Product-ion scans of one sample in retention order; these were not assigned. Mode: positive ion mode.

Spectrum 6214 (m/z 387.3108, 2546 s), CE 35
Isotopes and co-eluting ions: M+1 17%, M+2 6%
BIG PEAKS (>30%) | 135.086
MID-SIZE PEAKS (10-30%) | 119.009, 133.044, 151.090
SMALL PEAKS (<10%) | 137.033

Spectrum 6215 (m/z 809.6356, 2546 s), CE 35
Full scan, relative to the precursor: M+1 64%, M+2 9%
BIG PEAKS (>30%) | 329.294, 473.169, 527.529, 583.648, 608.396, 792.438
MID-SIZE PEAKS (10-30%) | 361.440, 450.182, 451.087, 680.378, 725.256

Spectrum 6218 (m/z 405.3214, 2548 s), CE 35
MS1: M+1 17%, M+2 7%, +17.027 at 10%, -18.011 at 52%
BIG PEAKS (>30%) | 341.263, 387.158
MID-SIZE PEAKS (10-30%) | 342.204, 359.033
SMALL PEAKS (<10%) | 343.347, 355.199, 360.243, 369.293, 388.120, 403.787

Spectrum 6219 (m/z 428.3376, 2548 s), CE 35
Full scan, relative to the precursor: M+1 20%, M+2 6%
BIG PEAKS (>30%) | 387.296, 404.364
MID-SIZE PEAKS (10-30%) | 405.142, 410.099
SMALL PEAKS (<10%) | 159.147, 172.151, 223.209, 365.253, 382.248, 383.259, 400.032, 409.046, 411.040, 419.452

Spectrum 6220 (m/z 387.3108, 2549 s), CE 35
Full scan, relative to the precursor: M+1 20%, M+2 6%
BIG PEAKS (>30%) | 135.058
MID-SIZE PEAKS (10-30%) | 119.049, 133.089, 151.046
SMALL PEAKS (<10%) | 137.095

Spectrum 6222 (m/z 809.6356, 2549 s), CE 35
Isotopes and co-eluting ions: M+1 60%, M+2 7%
BIG PEAKS (>30%) | 792.239
MID-SIZE PEAKS (10-30%) | 641.249, 700.888, 712.345, 750.209, 763.890, 774.607, 779.236
SMALL PEAKS (<10%) | 382.380, 452.973, 463.467, 593.530, 747.913

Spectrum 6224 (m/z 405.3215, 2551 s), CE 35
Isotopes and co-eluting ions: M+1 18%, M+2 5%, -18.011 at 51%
BIG PEAKS (>30%) | 341.257, 387.295
MID-SIZE PEAKS (10-30%) | 342.202, 358.990, 386.478
SMALL PEAKS (<10%) | 154.982, 355.251, 356.232, 357.312, 360.153, 369.318, 373.387, 388.445, 394.288

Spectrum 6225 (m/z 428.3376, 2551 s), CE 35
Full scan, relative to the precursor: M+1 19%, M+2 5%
BIG PEAKS (>30%) | 387.202, 404.794
MID-SIZE PEAKS (10-30%) | 365.227, 404.110, 410.124
SMALL PEAKS (<10%) | 239.975, 298.976, 308.876, 379.038, 382.363, 383.224, 393.186, 407.714, 409.363, 411.155

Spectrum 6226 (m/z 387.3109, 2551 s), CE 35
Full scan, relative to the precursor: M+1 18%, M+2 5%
BIG PEAKS (>30%) | 135.087
MID-SIZE PEAKS (10-30%) | 119.070, 133.060, 151.090
SMALL PEAKS (<10%) | 137.122

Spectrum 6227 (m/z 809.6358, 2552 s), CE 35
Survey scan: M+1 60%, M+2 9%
BIG PEAKS (>30%) | 291.261, 392.220, 419.262, 590.192, 673.430, 769.228, 775.586, 795.144
MID-SIZE PEAKS (10-30%) | 259.323, 332.287, 597.650, 663.174, 728.141, 791.714

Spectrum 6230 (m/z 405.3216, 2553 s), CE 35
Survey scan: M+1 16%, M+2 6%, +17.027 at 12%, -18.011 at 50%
BIG PEAKS (>30%) | 341.269, 387.140
MID-SIZE PEAKS (10-30%) | 342.252, 359.108
SMALL PEAKS (<10%) | 343.257, 355.129, 360.352, 365.155, 388.201

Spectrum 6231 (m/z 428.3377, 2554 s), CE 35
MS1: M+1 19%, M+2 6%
BIG PEAKS (>30%) | 387.250, 404.882
MID-SIZE PEAKS (10-30%) | 404.052, 410.118
SMALL PEAKS (<10%) | 176.978, 199.094, 245.310, 257.262, 287.334, 367.990, 379.101, 391.350, 397.399, 412.178, 419.015

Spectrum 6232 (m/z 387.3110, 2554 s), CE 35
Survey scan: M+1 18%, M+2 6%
BIG PEAKS (>30%) | 135.088
MID-SIZE PEAKS (10-30%) | 119.141, 133.105, 151.019
SMALL PEAKS (<10%) | 137.038

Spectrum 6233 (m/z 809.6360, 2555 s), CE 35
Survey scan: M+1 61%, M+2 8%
BIG PEAKS (>30%) | 451.427, 606.603, 710.088
MID-SIZE PEAKS (10-30%) | 364.145, 637.116, 763.896, 795.501

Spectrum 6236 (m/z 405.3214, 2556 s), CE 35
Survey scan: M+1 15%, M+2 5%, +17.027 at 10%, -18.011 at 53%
BIG PEAKS (>30%) | 341.260, 387.306
SMALL PEAKS (<10%) | 155.100, 342.247, 343.129, 355.114, 359.209, 365.290, 369.106, 372.949, 388.233

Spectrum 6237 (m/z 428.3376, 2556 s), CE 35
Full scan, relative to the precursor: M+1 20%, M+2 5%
BIG PEAKS (>30%) | 387.137, 404.894
MID-SIZE PEAKS (10-30%) | 404.181, 410.171
SMALL PEAKS (<10%) | 203.860, 261.167, 269.143, 340.970, 344.148, 350.988, 365.036, 378.872, 380.821, 384.153, 395.700, 410.989, 412.078, 413.069, 419.293

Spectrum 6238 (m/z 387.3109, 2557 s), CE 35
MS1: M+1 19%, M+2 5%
BIG PEAKS (>30%) | 135.099
MID-SIZE PEAKS (10-30%) | 119.064, 133.081, 151.033
SMALL PEAKS (<10%) | 137.034

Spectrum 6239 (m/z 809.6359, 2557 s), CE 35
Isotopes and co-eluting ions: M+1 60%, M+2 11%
BIG PEAKS (>30%) | 442.307, 465.456, 482.441, 549.419, 550.444, 575.563, 601.860, 752.711, 774.044, 792.223
MID-SIZE PEAKS (10-30%) | 316.074, 641.664, 677.237, 793.175

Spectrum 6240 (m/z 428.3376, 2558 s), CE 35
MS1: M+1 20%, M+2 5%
BIG PEAKS (>30%) | 340.987, 388.452, 405.708
MID-SIZE PEAKS (10-30%) | 383.238, 404.656, 410.928
SMALL PEAKS (<10%) | 289.146, 325.147, 337.129, 355.274, 358.239, 358.919, 365.242, 393.203, 412.809, 421.041

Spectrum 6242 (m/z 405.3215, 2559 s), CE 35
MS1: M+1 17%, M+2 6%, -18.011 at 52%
BIG PEAKS (>30%) | 387.218
MID-SIZE PEAKS (10-30%) | 341.291, 342.186
SMALL PEAKS (<10%) | 355.280, 359.076, 388.275

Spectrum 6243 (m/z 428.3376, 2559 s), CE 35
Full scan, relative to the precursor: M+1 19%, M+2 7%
BIG PEAKS (>30%) | 387.321, 404.732
MID-SIZE PEAKS (10-30%) | 403.796
SMALL PEAKS (<10%) | 268.816, 330.100, 341.341, 378.963, 399.139, 407.771, 410.657

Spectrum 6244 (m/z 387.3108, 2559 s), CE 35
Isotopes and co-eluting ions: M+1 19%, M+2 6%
BIG PEAKS (>30%) | 135.026
MID-SIZE PEAKS (10-30%) | 119.051, 133.142, 151.054
SMALL PEAKS (<10%) | 137.163

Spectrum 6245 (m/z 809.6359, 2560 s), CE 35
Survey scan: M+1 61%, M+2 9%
BIG PEAKS (>30%) | 501.703, 566.406, 569.046, 652.269, 745.975, 788.629, 792.412
MID-SIZE PEAKS (10-30%) | 369.281, 487.311, 541.759, 618.357, 750.172, 766.661, 783.466

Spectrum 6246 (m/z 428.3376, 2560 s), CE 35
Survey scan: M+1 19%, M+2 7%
BIG PEAKS (>30%) | 341.046
MID-SIZE PEAKS (10-30%) | 388.244, 404.756, 405.695, 411.305
SMALL PEAKS (<10%) | 270.128, 327.121, 378.296, 382.405, 383.207, 387.224, 391.416, 393.090, 403.469

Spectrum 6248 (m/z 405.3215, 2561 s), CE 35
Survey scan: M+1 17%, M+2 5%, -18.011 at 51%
BIG PEAKS (>30%) | 387.182
MID-SIZE PEAKS (10-30%) | 341.251
SMALL PEAKS (<10%) | 342.229, 355.065, 358.938, 385.836, 388.225

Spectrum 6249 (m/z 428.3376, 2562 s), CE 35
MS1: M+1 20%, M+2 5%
BIG PEAKS (>30%) | 387.269, 404.824
MID-SIZE PEAKS (10-30%) | 404.070, 410.437
SMALL PEAKS (<10%) | 204.046, 224.917, 227.177, 268.132, 270.196, 281.284, 299.313, 350.987, 379.458, 382.419, 383.260, 393.196, 396.902, 402.956, 412.330

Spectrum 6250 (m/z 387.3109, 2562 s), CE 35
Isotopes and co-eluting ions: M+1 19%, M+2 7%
BIG PEAKS (>30%) | 135.038
MID-SIZE PEAKS (10-30%) | 119.098, 133.078, 151.056
SMALL PEAKS (<10%) | 137.171

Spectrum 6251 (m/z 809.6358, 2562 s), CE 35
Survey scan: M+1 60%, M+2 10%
BIG PEAKS (>30%) | 487.121, 710.811, 745.218, 774.323
MID-SIZE PEAKS (10-30%) | 555.103, 648.981, 691.466, 722.714, 793.076

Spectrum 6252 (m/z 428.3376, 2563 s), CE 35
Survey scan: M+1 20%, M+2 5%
BIG PEAKS (>30%) | 341.008
MID-SIZE PEAKS (10-30%) | 383.242, 387.285, 388.366, 405.497, 411.312
SMALL PEAKS (<10%) | 147.156, 305.198, 342.091, 358.332, 366.910, 381.681, 393.227, 406.314, 410.671, 412.890

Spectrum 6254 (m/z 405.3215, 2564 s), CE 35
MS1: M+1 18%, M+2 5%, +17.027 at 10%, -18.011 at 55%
BIG PEAKS (>30%) | 341.185, 387.151
SMALL PEAKS (<10%) | 323.209, 342.275, 354.984, 356.069, 359.138, 360.224, 365.328, 369.190, 372.886, 388.423

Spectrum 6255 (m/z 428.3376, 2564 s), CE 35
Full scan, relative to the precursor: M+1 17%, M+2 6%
BIG PEAKS (>30%) | 387.348, 404.816
MID-SIZE PEAKS (10-30%) | 379.298, 410.316
SMALL PEAKS (<10%) | 123.123, 260.044, 270.084, 397.259, 403.750, 405.454, 409.297, 411.330, 412.298

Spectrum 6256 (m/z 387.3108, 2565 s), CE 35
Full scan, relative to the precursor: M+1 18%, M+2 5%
BIG PEAKS (>30%) | 135.057
MID-SIZE PEAKS (10-30%) | 119.081, 133.105, 151.073
SMALL PEAKS (<10%) | 137.027

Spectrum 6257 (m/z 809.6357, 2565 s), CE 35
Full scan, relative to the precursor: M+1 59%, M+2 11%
BIG PEAKS (>30%) | 480.101, 517.238, 524.454, 641.142, 712.744, 717.786, 723.562, 765.524, 768.613
MID-SIZE PEAKS (10-30%) | 414.171, 539.353, 636.275, 671.504

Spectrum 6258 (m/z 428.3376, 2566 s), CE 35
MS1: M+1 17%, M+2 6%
BIG PEAKS (>30%) | 341.027, 411.170
MID-SIZE PEAKS (10-30%) | 388.256
SMALL PEAKS (<10%) | 177.075, 263.094, 311.350, 325.203, 337.180, 358.049, 358.937, 365.818, 383.201, 387.334, 405.302, 406.250

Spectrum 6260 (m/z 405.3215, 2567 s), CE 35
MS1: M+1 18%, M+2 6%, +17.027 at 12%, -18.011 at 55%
BIG PEAKS (>30%) | 387.178
MID-SIZE PEAKS (10-30%) | 341.259
SMALL PEAKS (<10%) | 342.245, 355.108, 359.092, 369.396, 388.237

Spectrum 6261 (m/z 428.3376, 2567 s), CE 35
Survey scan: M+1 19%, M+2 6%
BIG PEAKS (>30%) | 387.170, 404.681
MID-SIZE PEAKS (10-30%) | 311.329, 404.002, 409.485, 410.411
SMALL PEAKS (<10%) | 203.261, 262.186, 274.128, 314.923, 340.995, 365.137, 378.455, 379.286, 382.150, 383.036, 396.445, 397.268, 405.465, 407.128, 411.241, 415.138

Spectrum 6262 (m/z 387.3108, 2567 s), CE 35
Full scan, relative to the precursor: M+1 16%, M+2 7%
BIG PEAKS (>30%) | 135.064
MID-SIZE PEAKS (10-30%) | 119.071, 133.063, 151.126
SMALL PEAKS (<10%) | 137.031

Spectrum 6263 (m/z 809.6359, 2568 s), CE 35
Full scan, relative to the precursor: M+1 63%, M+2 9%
BIG PEAKS (>30%) | 320.039, 336.062, 510.069, 559.330, 638.669, 722.196, 766.653, 770.011, 792.656, 793.359
MID-SIZE PEAKS (10-30%) | 449.537, 551.026, 557.307, 694.361, 696.289, 752.106, 779.315

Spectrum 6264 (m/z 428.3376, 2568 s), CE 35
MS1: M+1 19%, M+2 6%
BIG PEAKS (>30%) | 341.079
MID-SIZE PEAKS (10-30%) | 383.256, 387.324, 388.337, 405.133, 411.432
SMALL PEAKS (<10%) | 197.062, 207.050, 359.082, 404.221, 405.978, 410.754, 412.412

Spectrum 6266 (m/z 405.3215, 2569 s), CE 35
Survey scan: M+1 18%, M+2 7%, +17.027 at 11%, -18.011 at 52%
BIG PEAKS (>30%) | 341.247, 387.307
MID-SIZE PEAKS (10-30%) | 359.050
SMALL PEAKS (<10%) | 342.259, 343.149, 355.220, 356.173, 360.113, 369.163, 375.171, 388.382

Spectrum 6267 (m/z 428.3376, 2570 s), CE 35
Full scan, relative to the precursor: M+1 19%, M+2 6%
BIG PEAKS (>30%) | 387.248, 404.865
MID-SIZE PEAKS (10-30%) | 311.387, 403.969
SMALL PEAKS (<10%) | 174.859, 211.256, 232.022, 262.299, 296.106, 312.171, 313.927, 329.084, 341.044, 342.272, 347.208, 351.398, 365.173, 371.370, 378.906, 381.439, 383.195, 384.109, 390.318, 397.158, 399.723, 406.858, 410.275, 410.945

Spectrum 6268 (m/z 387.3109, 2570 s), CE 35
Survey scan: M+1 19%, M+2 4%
BIG PEAKS (>30%) | 135.055
MID-SIZE PEAKS (10-30%) | 119.103, 133.092, 151.089
SMALL PEAKS (<10%) | 137.157

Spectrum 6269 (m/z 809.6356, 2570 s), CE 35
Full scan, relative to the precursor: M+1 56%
BIG PEAKS (>30%) | 405.370, 419.090, 548.433, 599.486, 651.776
MID-SIZE PEAKS (10-30%) | 310.355, 333.298, 737.436, 743.566, 749.840, 763.927

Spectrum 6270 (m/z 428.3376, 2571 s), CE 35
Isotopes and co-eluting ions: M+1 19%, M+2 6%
BIG PEAKS (>30%) | 341.042, 388.254
MID-SIZE PEAKS (10-30%) | 383.291, 387.307
SMALL PEAKS (<10%) | 135.158, 313.067, 366.034, 404.704, 411.392, 412.695

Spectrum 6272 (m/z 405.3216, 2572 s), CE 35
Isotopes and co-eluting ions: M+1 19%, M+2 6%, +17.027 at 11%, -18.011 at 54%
BIG PEAKS (>30%) | 387.247
MID-SIZE PEAKS (10-30%) | 341.224
SMALL PEAKS (<10%) | 342.264, 355.110, 359.030, 365.215, 386.156, 388.222

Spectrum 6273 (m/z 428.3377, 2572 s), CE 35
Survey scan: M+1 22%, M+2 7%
BIG PEAKS (>30%) | 387.341, 404.130, 404.789
SMALL PEAKS (<10%) | 226.285, 228.064, 246.053, 260.217, 268.963, 324.682, 341.250, 365.062, 368.273, 378.759, 379.423, 382.151, 382.955, 386.701, 397.087, 407.386, 409.361, 411.368, 422.399

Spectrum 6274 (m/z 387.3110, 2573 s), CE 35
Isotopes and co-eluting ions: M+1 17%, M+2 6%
BIG PEAKS (>30%) | 135.089
MID-SIZE PEAKS (10-30%) | 119.101, 133.123, 151.072
SMALL PEAKS (<10%) | 137.024

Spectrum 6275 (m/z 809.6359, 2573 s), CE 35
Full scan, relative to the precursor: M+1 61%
BIG PEAKS (>30%) | 792.527
MID-SIZE PEAKS (10-30%) | 375.658, 514.303, 610.668, 651.552, 698.595
SMALL PEAKS (<10%) | 456.509, 636.657, 743.242, 793.628

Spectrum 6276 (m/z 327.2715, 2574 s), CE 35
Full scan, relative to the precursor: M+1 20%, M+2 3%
BIG PEAKS (>30%) | 309.363
MID-SIZE PEAKS (10-30%) | 308.729
SMALL PEAKS (<10%) | 109.132, 128.986, 143.106, 155.068, 183.185, 199.167, 213.148, 227.190, 249.177, 281.308, 291.230, 299.164

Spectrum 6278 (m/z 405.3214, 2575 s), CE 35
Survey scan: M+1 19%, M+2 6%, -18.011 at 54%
BIG PEAKS (>30%) | 341.296, 386.694, 387.327
MID-SIZE PEAKS (10-30%) | 342.333, 355.097, 359.061
SMALL PEAKS (<10%) | 153.146, 313.658, 322.902, 327.233, 343.421, 356.159, 357.292, 358.242, 360.143, 361.222, 365.374, 369.455, 372.733, 382.988, 388.315, 394.449

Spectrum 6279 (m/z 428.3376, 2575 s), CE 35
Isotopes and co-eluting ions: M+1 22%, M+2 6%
BIG PEAKS (>30%) | 387.346, 404.887
MID-SIZE PEAKS (10-30%) | 364.988, 410.227
SMALL PEAKS (<10%) | 171.060, 218.087, 286.781, 341.192, 352.155, 368.432, 379.226, 382.267, 383.218, 392.243, 393.065, 404.089, 411.248, 418.396

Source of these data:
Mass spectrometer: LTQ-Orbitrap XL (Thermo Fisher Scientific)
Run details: blank injection
Title: Physcomitrella patens metabolite analysis using stable isotopes
Repository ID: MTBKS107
